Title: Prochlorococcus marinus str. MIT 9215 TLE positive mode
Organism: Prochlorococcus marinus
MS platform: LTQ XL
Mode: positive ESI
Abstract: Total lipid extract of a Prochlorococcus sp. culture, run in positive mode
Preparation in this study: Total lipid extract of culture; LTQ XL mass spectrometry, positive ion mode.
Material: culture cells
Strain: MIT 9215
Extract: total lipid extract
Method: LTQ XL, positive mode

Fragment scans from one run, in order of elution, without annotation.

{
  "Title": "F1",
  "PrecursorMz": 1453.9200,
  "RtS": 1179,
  "Mz": [547.5670,563.3926,603.7198,731.7606,732.5971,733.4965,734.4805,737.5529,742.4918,743.6439,758.5754,761.4988,763.5857,771.4980,877.5399,887.2473,905.3009,939.3949,1005.6652,1183.9116,1419.7172,1433.6598],
  "int": [72.1,51.7,66.4,78.0,61.2,100.0,43.4,44.8,54.0,79.2,40.6,60.4,70.7,40.6,67.9,54.2,43.3,55.7,47.8,42.6,65.3,65.7]
}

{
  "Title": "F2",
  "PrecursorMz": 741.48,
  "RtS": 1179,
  "Mz": [413.3056,487.2726,505.3997,523.5229,547.4899,548.5476,549.5573,550.5748,551.5680,569.4673,570.5670,587.5555,722.9404],
  "int": [6.1,13.9,7.8,4.8,83.9,27.9,6.6,4.6,28.6,100.0,35.0,12.1,21.0]
}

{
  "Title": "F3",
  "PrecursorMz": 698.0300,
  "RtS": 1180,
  "Mz": [309.2994,311.2609,441.0949,454.0706,467.4739,469.2940,470.3260,509.7189,598.6303,607.1340,622.2109,625.4954,637.5239,661.5239,665.1265,666.2900,670.1646,678.5895,679.2811,680.3656],
  "int": [84.9,11.5,5.5,6.8,4.0,33.0,9.6,5.4,5.7,4.5,6.2,11.2,6.4,4.3,12.0,4.6,4.8,10.4,100.0,10.9]
}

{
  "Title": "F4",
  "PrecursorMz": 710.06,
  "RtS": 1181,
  "Mz": [469.3649,533.3689,537.6030,575.5203,595.3132,607.4477,608.3218,625.9760,649.2673,650.2657,652.2678,663.4745,664.3992,665.2621,667.4744,678.3884,690.8836,691.6177,692.4582,693.6541,695.3976,704.9805],
  "int": [7.5,5.7,5.9,5.6,6.1,10.4,12.6,8.4,9.0,16.9,9.1,64.4,100.0,6.5,9.0,13.0,14.8,17.7,16.1,15.3,5.7,8.3]
}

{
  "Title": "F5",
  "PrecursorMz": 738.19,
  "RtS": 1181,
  "Mz": [547.6248,548.6172,718.2739,719.2366,720.1115],
  "int": [51.3,100.0,4.6,36.6,37.8]
}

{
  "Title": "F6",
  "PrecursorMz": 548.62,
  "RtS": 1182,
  "Mz": [149.1269,177.1074,201.2336,210.0841,219.1377,220.2250,237.2481,238.1850,455.2538,492.1158],
  "int": [6.0,9.8,6.8,7.3,18.5,19.3,100.0,35.7,4.2,4.9]
}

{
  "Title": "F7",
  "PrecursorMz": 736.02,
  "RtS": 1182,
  "Mz": [545.4614,547.4542,717.0086,718.1982,719.0131],
  "int": [20.9,100.0,19.0,7.9,18.3]
}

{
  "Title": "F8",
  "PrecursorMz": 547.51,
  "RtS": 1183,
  "Mz": [219.2301,237.1951,238.2921,293.3031,473.5342,474.4405],
  "int": [21.3,100.0,10.8,9.9,10.6,6.1]
}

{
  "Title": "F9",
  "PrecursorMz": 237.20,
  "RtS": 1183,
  "Mz": [68.9361,80.8990,82.9975,95.0030,96.9049,98.8511,106.9663,109.0105,110.9424,120.9233,121.8785,122.9846,124.9617,135.0075,136.0932,137.1372,138.9049,149.1694,151.1917,153.0916,163.1863,219.2621],
  "int": [10.5,63.2,10.0,30.0,21.3,5.5,15.2,28.6,19.4,38.3,6.9,72.5,6.0,61.5,7.5,12.8,7.6,60.5,4.2,14.4,18.3,100.0]
}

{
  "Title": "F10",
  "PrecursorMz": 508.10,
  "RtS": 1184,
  "Mz": [311.3195,329.1788,473.3463,490.0529,490.8942],
  "int": [18.2,100.0,10.0,9.0,46.6]
}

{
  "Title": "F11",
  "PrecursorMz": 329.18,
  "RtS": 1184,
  "Mz": [219.1779,237.2285,255.0915,311.3023],
  "int": [34.9,92.3,46.0,100.0]
}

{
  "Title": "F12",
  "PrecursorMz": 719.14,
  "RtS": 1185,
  "Mz": [195.0382,285.2948,311.2787,476.4456,477.4156,521.5377,523.4729,524.3474,539.1700,545.6348,546.5621,564.5384,576.5300,577.6707,603.4079,663.5492,672.3320,687.1783,699.5641,700.3878,701.2584,702.4867],
  "int": [18.9,23.6,15.1,19.5,7.0,8.3,29.1,11.9,22.7,17.7,13.1,5.4,28.2,100.0,5.2,9.8,10.5,8.5,9.8,22.6,27.5,5.9]
}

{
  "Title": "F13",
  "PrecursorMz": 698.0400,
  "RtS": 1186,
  "Mz": [310.3250,394.9736,454.3194,468.2805,469.3289,470.3648,502.8901,537.4901,598.3743,599.7239,622.2291,625.2736,626.1650,637.3804,660.7763,665.2683,666.3109,666.9844,669.4472,678.6506,679.3848,680.3481],
  "int": [16.7,4.5,5.1,6.6,34.7,11.6,5.4,4.0,4.8,5.5,16.0,12.2,5.4,9.0,6.4,12.8,7.3,4.0,4.2,36.9,100.0,20.3]
}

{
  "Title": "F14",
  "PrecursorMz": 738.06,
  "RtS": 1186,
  "Mz": [547.4833,548.4849,717.9771,719.0054,720.1946],
  "int": [100.0,88.4,7.7,73.3,26.1]
}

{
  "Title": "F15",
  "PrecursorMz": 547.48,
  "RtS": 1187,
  "Mz": [149.0802,163.0634,177.2151,219.2579,237.2492,238.2597,275.1865,293.2254,473.5540,474.5484],
  "int": [8.6,5.4,5.7,44.5,100.0,37.1,8.2,15.4,25.7,4.1]
}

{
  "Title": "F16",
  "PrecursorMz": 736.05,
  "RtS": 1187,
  "Mz": [545.4853,546.4945,547.5677,716.4428,717.1696,718.0234,718.9810],
  "int": [41.0,47.6,100.0,9.7,23.5,26.4,17.7]
}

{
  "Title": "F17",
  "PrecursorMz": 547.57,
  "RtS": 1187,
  "Mz": [149.0020,161.1300,185.1723,219.2741,237.1991,238.2573,275.2377,292.8675,308.2608,473.6536],
  "int": [4.1,4.3,4.2,43.7,100.0,13.3,5.6,7.6,6.2,19.8]
}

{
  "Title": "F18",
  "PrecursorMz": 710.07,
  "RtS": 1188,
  "Mz": [607.3558,608.2715,663.3621,664.3655,690.6254,691.5135,692.5477],
  "int": [13.4,6.5,100.0,57.2,4.1,6.1,4.0]
}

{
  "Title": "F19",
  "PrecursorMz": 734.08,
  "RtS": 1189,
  "Mz": [405.2698,422.3746,444.5054,490.3740,491.4160,513.3398,514.5153,522.1855,539.3426,547.4710,571.2917,572.6432,590.5240,591.5993,675.4592,686.7361,687.7160,697.3106,706.3406,714.3789,715.3436,716.4005],
  "int": [10.7,11.9,10.9,86.0,26.7,45.9,11.8,10.0,12.4,13.7,15.2,10.7,53.0,35.9,8.4,13.6,11.4,13.0,8.4,48.8,100.0,41.2]
}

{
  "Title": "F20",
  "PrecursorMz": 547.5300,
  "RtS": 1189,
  "Mz": [149.0792,163.0666,219.1162,237.1731,238.3014,293.3495,473.4918,487.4260],
  "int": [7.9,10.4,23.4,100.0,14.1,13.5,15.1,4.6]
}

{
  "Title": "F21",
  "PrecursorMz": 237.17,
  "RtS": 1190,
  "Mz": [81.0963,83.0570,94.9338,96.9877,109.0272,111.0562,120.9688,123.1141,134.9982,137.0690,139.0846,149.1125,152.8622,163.0765,219.1569],
  "int": [19.1,7.2,13.2,13.7,12.8,16.5,25.4,39.1,25.6,16.6,4.8,24.8,6.1,14.2,100.0]
}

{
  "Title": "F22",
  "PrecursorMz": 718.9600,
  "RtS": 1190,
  "Mz": [194.9780,285.2144,476.4191,521.5145,523.4429,524.5651,538.4456,539.2451,545.4831,546.5026,576.4824,577.6142,657.3873,672.3403,699.6434,700.4620,701.3905,704.7420],
  "int": [15.9,17.1,16.5,11.2,19.7,9.2,10.5,25.2,23.3,21.9,35.0,100.0,7.9,11.1,11.5,27.0,15.7,4.7]
}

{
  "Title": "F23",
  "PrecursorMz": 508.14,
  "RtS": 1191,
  "Mz": [311.3152,329.1920,473.2173,490.1786,490.8936],
  "int": [18.2,100.0,10.0,11.0,33.4]
}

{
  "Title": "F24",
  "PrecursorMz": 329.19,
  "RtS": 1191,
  "Mz": [219.1891,237.1654,255.0977,311.2239],
  "int": [36.1,86.2,50.3,100.0]
}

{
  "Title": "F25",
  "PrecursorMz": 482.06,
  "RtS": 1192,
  "Mz": [285.2224,303.0992,447.3657,450.3312,463.2625,464.1926,464.9507],
  "int": [5.0,100.0,8.5,9.1,7.1,13.2,56.8]
}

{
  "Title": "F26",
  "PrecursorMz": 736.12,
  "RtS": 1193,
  "Mz": [545.5121,546.4667,547.4635,716.9220,718.0214,719.1176],
  "int": [20.4,30.7,100.0,16.9,27.0,18.3]
}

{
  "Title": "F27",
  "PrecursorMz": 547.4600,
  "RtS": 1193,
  "Mz": [149.1559,161.1337,163.2093,177.0857,237.2465,238.2851,293.2505,294.2156,311.3885,455.5262,472.2711],
  "int": [4.0,7.0,4.4,4.7,100.0,5.0,26.0,4.8,15.1,8.6,4.5]
}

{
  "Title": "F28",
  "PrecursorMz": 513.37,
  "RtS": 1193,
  "Mz": [171.1468,184.9547,253.0172,259.1140,275.3289,327.3871,331.8116,337.3012,351.3904,352.1399,398.9861,438.9370,453.3229,456.3720,477.8719,494.3128,495.3076,496.2005,498.2617],
  "int": [4.0,40.2,15.6,26.0,4.3,4.8,4.9,7.2,100.0,6.9,5.0,4.5,18.1,6.1,11.7,24.1,63.3,21.2,4.6]
}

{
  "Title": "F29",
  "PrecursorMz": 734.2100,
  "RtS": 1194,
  "Mz": [405.1881,433.0625,490.4307,491.4161,495.0461,513.3780,521.3806,539.3884,545.5284,590.6796,591.6655,592.6712,689.6035,697.4377,699.5860,701.6032,711.4689,714.6185,715.4727,716.3948,717.1235,717.7972],
  "int": [11.0,11.2,50.2,13.1,11.9,14.1,10.4,16.2,100.0,30.2,26.2,10.3,13.8,18.0,12.8,11.6,9.7,21.7,50.8,40.6,36.2,18.8]
}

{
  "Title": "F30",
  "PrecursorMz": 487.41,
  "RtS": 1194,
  "Mz": [184.9707,202.9990,259.1357,260.1474,265.0347,325.2694,326.3809,329.2454,335.3054,367.4269,370.9261,385.9672,398.3472,413.4222,426.1347,445.4506,455.4176,469.2182,470.3875],
  "int": [49.9,12.1,47.9,4.0,5.0,100.0,6.8,4.9,4.2,7.6,6.2,4.4,5.5,5.7,13.7,5.3,5.4,41.2,20.2]
}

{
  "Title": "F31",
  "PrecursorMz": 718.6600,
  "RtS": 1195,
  "Mz": [195.0014,430.7509,458.4763,476.3721,513.4551,523.4650,545.5483,546.5112,563.3243,576.5618,577.5993,657.3726,658.4654,672.4879,673.3809,674.3817,681.9360,685.3635,686.3054,699.4399,700.5002,701.3105],
  "int": [39.9,8.7,11.3,78.3,11.0,49.0,66.1,14.9,13.7,100.0,32.7,18.5,8.7,19.5,9.9,8.7,9.0,22.9,9.0,39.6,54.6,17.4]
}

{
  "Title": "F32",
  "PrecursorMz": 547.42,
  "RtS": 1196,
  "Mz": [149.1441,163.1362,219.1881,237.2031,238.2971,293.3611,311.3557,473.4452,474.5742,487.4575,488.4289,529.3951],
  "int": [4.2,7.3,26.6,100.0,14.1,12.4,5.4,10.8,4.0,13.8,5.9,4.4]
}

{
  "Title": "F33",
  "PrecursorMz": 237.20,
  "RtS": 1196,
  "Mz": [67.0216,69.0087,81.0053,83.0676,90.9859,94.9802,97.1251,107.0169,108.9661,110.9316,121.0798,123.0327,126.8900,135.1561,137.0009,149.1263,153.0031,163.1751,219.2507],
  "int": [5.4,9.8,40.2,17.6,8.5,26.0,14.2,7.8,31.8,17.1,34.5,22.0,12.6,42.3,20.2,33.7,16.2,6.4,100.0]
}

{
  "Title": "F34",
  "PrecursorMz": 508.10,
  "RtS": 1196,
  "Mz": [311.2452,329.1513,473.3222,490.0971,490.8968],
  "int": [17.7,100.0,9.3,6.5,36.9]
}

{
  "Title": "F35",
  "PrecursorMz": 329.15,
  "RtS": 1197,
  "Mz": [219.1500,237.1432,255.1734,311.3417],
  "int": [30.3,81.7,41.5,100.0]
}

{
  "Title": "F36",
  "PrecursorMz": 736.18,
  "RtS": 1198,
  "Mz": [545.5046,546.4905,547.4759,716.6451,718.0745,719.0942],
  "int": [11.5,64.8,100.0,7.4,42.5,18.9]
}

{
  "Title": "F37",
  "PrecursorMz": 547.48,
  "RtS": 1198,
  "Mz": [153.0840,163.1284,173.1321,193.2030,194.9375,209.1424,218.2676,219.2314,235.2319,236.2122,237.1945,311.3676,312.2959,453.3851,472.4107,473.5411,489.3423,491.4478],
  "int": [4.6,5.8,7.7,4.1,4.9,4.6,5.7,29.5,17.5,6.9,100.0,6.5,15.3,4.3,11.0,11.9,6.2,5.2]
}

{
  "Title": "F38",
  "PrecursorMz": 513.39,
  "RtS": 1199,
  "Mz": [185.0349,252.8961,259.0313,275.0137,305.0447,327.2762,346.3847,351.3181,352.3471,393.2447,452.1585,453.1597,454.2992,457.2323,469.1983,477.4843,478.2084,494.3454,495.2240,496.2811,497.3937,498.3668],
  "int": [33.0,5.0,30.0,6.0,6.3,12.8,7.3,100.0,28.3,5.9,8.9,24.9,8.4,5.1,5.4,17.8,8.2,8.2,76.4,23.3,10.8,5.6]
}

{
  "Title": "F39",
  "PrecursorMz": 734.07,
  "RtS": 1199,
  "Mz": [405.3184,490.3179,491.3467,513.2852,521.2982,539.2358,545.4759,547.3821,562.4641,571.4742,590.5427,591.5281,673.5451,687.2432,688.8675,697.3575,698.0284,699.3696,702.3749,714.7053,715.7142,717.0007],
  "int": [10.1,36.6,10.1,26.3,13.4,10.1,100.0,10.8,9.5,11.7,29.0,32.7,19.3,13.4,10.7,10.1,11.9,15.6,9.8,28.9,49.5,88.5]
}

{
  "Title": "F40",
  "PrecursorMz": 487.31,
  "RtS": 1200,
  "Mz": [184.9723,203.0251,259.1590,264.3265,305.1768,307.2633,325.2794,326.2225,367.3189,372.0685,402.0376,428.0563,433.3167,441.0627,450.6867,469.2986,470.1797],
  "int": [80.4,6.6,29.0,4.9,4.2,8.2,100.0,16.5,5.9,5.1,4.8,4.7,4.4,4.0,5.9,32.7,5.4]
}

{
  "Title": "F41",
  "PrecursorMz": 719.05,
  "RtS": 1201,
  "Mz": [195.0169,285.2907,311.2378,476.3920,477.4838,521.4172,523.5478,524.3177,538.2565,539.0878,545.5042,546.4332,576.4243,577.5620,658.4139,672.4774,673.5742,683.2712,700.4157,701.4528],
  "int": [5.7,22.1,14.9,34.7,10.2,7.0,7.2,4.7,5.0,22.4,5.5,9.2,35.7,100.0,4.6,5.3,4.9,4.7,25.3,22.7]
}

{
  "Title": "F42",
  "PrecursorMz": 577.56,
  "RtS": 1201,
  "Mz": [165.1146,166.9833,173.0117,204.8400,223.1934,237.0568,239.0178,325.3245,334.3214,335.2657,348.3480,352.2675,387.7222,391.2983,463.2167,502.6552,519.4690,546.2723,558.5541],
  "int": [4.8,10.0,4.5,5.7,8.0,8.3,14.9,12.7,100.0,8.6,11.7,17.7,16.0,5.6,34.4,22.6,6.8,6.7,5.0]
}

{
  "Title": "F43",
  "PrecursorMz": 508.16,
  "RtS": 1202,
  "Mz": [311.1948,329.1285,473.3729,490.2208,490.9832],
  "int": [17.9,100.0,9.9,11.5,36.1]
}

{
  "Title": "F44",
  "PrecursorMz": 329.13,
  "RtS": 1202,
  "Mz": [219.2305,237.1587,255.1003,311.3226],
  "int": [29.6,83.8,48.6,100.0]
}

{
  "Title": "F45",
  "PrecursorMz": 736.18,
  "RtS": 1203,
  "Mz": [545.5181,546.6129,547.5345,716.7677,718.0113,719.1412],
  "int": [4.3,23.6,100.0,4.6,20.3,25.0]
}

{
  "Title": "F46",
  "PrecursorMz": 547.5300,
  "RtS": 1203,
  "Mz": [159.0417,177.0292,219.2362,237.2466,238.2254,471.1748,473.4296,491.1203,499.9100],
  "int": [6.5,4.4,16.4,100.0,5.2,5.6,6.5,11.9,4.0]
}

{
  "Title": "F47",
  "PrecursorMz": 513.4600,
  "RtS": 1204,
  "Mz": [185.0714,259.1279,277.2876,284.0466,304.2430,325.3104,327.3804,333.1749,341.2034,351.3052,352.3343,435.3151,452.4156,457.3696,467.4270,472.3409,477.1501,477.9903,494.4894,495.4200,496.3800,497.3498],
  "int": [37.8,30.4,5.0,6.5,4.6,17.4,7.6,4.9,5.3,100.0,8.4,5.6,5.9,4.8,7.3,5.5,5.0,28.0,23.8,94.9,19.9,15.2]
}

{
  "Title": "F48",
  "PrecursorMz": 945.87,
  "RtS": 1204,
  "Mz": [633.7668,665.2718,666.3687,667.4049,668.3601,768.7463,805.8843,844.4272,883.6648,884.5732,885.6718,895.3542,908.5801,909.3649,912.6069,914.6760,916.8345,925.5413,926.6660,927.6102,928.5098,944.3071],
  "int": [11.9,20.8,100.0,41.2,11.2,14.7,12.5,9.8,11.4,11.5,11.3,9.0,13.5,12.1,20.8,10.5,11.6,15.2,28.3,16.3,13.7,15.7]
}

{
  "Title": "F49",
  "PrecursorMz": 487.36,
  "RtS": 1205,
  "Mz": [184.9268,203.0600,255.1356,259.1022,325.2207,326.1365,371.2479,443.1708,468.5305,469.3709,470.2814],
  "int": [60.4,14.9,5.3,52.7,100.0,10.5,7.8,4.1,28.8,66.2,16.0]
}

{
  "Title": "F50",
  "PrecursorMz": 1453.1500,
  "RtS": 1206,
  "Mz": [591.5693,592.7446,711.6290,731.5367,732.5560,735.5418,763.5275,887.5006,986.0101,987.1227,987.9009,1130.9497,1182.7366,1185.3330,1334.7026,1351.3706,1391.6736,1403.3392,1419.3087,1421.0775,1424.4348,1434.9438],
  "int": [75.3,50.4,48.4,32.0,58.4,33.8,100.0,40.8,34.7,63.1,29.7,37.9,40.2,35.8,31.2,31.0,35.1,56.6,37.0,84.5,28.5,31.7]
}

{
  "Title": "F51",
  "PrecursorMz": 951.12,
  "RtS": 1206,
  "Mz": [485.3361,487.3837,613.4499,627.5134,644.0544,670.3550,671.2371,672.3148,673.2490,890.6562,892.6393,908.5876,918.7049,919.7050,920.5657,921.6274,931.8024,932.6968,933.5853,934.5637,941.7177,943.9341],
  "int": [8.2,100.0,9.8,14.5,12.3,22.0,58.3,40.6,16.7,9.3,9.8,10.7,28.5,21.0,68.6,45.5,22.4,12.7,33.5,22.3,9.8,11.3]
}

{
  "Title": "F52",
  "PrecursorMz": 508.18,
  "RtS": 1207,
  "Mz": [311.2663,329.1392,473.3423,489.7963,490.8749],
  "int": [16.4,100.0,13.8,6.6,46.6]
}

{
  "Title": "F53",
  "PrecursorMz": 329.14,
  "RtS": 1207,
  "Mz": [219.2040,237.1640,255.1673,311.3507],
  "int": [35.7,90.4,48.6,100.0]
}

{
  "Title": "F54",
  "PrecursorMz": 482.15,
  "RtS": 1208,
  "Mz": [285.2752,303.0941,447.3508,464.2858,464.9134],
  "int": [5.3,100.0,6.3,19.1,44.7]
}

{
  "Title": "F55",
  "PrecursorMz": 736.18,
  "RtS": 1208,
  "Mz": [545.6019,546.4890,547.4889,573.3217,663.4383,689.4628,716.8129,717.8691,718.7551,719.5007],
  "int": [4.5,17.5,100.0,4.2,4.9,5.2,11.0,27.8,23.8,8.1]
}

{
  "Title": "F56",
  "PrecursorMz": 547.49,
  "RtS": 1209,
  "Mz": [163.0416,219.1628,237.1727,292.9866,473.4454],
  "int": [8.8,28.2,100.0,11.7,31.4]
}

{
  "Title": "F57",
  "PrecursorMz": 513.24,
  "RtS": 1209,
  "Mz": [185.0656,253.0638,259.1591,277.0775,305.1061,325.3506,327.1491,328.2592,351.2817,352.3214,421.2508,430.7122,453.2409,454.1992,476.0423,477.1818,478.0926,481.2610,494.0938,495.2613,496.2824,511.7017],
  "int": [22.7,5.2,27.0,5.6,9.5,10.7,9.5,4.7,73.6,25.0,5.7,5.5,8.0,15.6,9.4,5.0,22.9,5.2,19.6,100.0,41.5,9.0]
}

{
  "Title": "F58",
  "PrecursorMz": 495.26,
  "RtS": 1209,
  "Mz": [138.0042,234.9886,239.2637,275.1434,284.0428,285.2795,309.0219,327.2291,336.0546,379.2810,394.3285,399.6819,423.3792,433.9805,440.5056,450.3080,452.3023,453.2282,476.1273,476.8434,477.5088,487.0486],
  "int": [17.2,14.7,15.0,27.4,40.0,26.6,25.1,100.0,23.9,12.5,18.8,13.5,24.3,21.5,12.0,15.8,45.6,59.4,62.9,33.6,31.3,47.1]
}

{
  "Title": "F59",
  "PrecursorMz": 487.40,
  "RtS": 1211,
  "Mz": [185.0922,203.1218,249.2293,259.0784,260.1751,325.3232,326.3789,367.3009,371.0546,423.3689,431.2755,454.1859,469.2993,470.2961],
  "int": [58.4,8.2,4.3,27.6,7.7,100.0,12.0,4.1,12.3,5.1,8.1,6.1,45.0,14.8]
}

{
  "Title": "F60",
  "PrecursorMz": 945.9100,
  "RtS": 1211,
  "Mz": [480.4515,633.7930,665.5685,666.2835,667.1568,668.1984,750.1871,866.5181,882.6545,884.5802,885.5749,898.7812,901.0682,908.4808,912.4978,916.1400,919.4015,926.3945,927.4517,928.6771,929.6662,935.4891],
  "int": [16.3,19.6,57.2,100.0,87.9,38.4,16.7,22.4,24.4,56.2,16.8,16.7,20.3,18.1,30.1,30.5,23.6,45.6,65.9,25.4,34.2,54.4]
}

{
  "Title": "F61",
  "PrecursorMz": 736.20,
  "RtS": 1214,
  "Mz": [546.5711,547.5579,663.3094,717.5985,718.3171,719.0752],
  "int": [23.4,100.0,4.2,11.8,16.0,23.9]
}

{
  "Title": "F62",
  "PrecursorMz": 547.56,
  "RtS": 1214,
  "Mz": [209.0914,219.1305,236.2624,237.2240,293.3270,295.1081,312.2380,320.3032,331.6689,335.2706,350.0683,454.7661,455.8123,473.0374,473.7077],
  "int": [6.8,33.7,8.5,100.0,23.9,11.2,5.4,6.1,12.6,6.2,6.0,18.3,6.8,25.0,19.2]
}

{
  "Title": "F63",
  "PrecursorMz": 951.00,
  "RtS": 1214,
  "Mz": [377.2556,487.4548,627.3208,671.1771,672.2138,673.2885,674.3019,795.1009,879.4539,889.4297,890.4532,905.6608,907.6302,913.6971,917.4977,919.0969,920.6087,921.6438,931.6778,932.6730,933.7015,934.6296],
  "int": [27.0,82.3,28.3,100.0,44.9,73.6,11.0,11.4,13.6,11.5,11.2,23.2,11.7,10.9,20.4,16.1,54.9,42.2,38.5,37.1,44.8,40.2]
}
